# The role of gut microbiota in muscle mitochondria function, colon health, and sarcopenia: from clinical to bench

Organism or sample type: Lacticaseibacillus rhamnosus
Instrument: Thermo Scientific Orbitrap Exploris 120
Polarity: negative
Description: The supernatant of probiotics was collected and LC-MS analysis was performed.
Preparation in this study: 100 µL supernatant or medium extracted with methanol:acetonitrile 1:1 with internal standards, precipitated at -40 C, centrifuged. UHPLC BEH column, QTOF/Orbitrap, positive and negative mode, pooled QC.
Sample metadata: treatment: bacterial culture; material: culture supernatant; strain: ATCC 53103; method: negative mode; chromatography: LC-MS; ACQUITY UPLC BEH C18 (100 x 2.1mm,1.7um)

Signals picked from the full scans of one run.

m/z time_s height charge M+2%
152.0 27 2.3e6 - -
197.1 27 2.2e6 - -
259.1 28 1.2e8 1 2
299.3 28 9.4e7 1 2
225.1 28 3.1e7 1 -
293.2 28 1.5e7 1 26
268.1 28 1.3e7 1 1
161.0 28 8.6e6 - -
129.1 28 6.2e6 - -
461.3 28 4.9e6 - -
519.2 28 4.6e6 1 -
319.2 28 4.6e6 1 10
285.1 28 3.2e6 - -
95.0 28 3.1e6 - -
309.2 28 1.6e6 1 23
214.1 29 5.0e6 - -
257.1 29 3.9e6 - -
275.1 29 3.5e6 - -
241.1 29 3.3e6 - -
233.1 29 3.0e6 - -
138.0 29 2.3e6 - -
170.1 29 2.0e6 - -
267.1 29 4.7e6 - -
123.0 29 2.8e6 - -
345.1 29 2.3e6 1 -
164.0 29 1.6e6 - -
175.0 30 4.5e6 - -
80.9 30 4.3e6 - -
143.1 30 4.1e6 - -
78.9 30 3.9e6 - -
127.0 30 3.1e6 - -
158.2 30 2.8e6 - -
217.1 30 2.7e6 - -
213.1 30 1.7e6 - -
299.1 31 6.6e6 - -
71.0 31 4.7e6 - -
209.1 31 4.0e6 - -
194.0 31 2.1e6 - -
234.1 31 6.1e6 1 -
190.1 31 3.9e6 - -
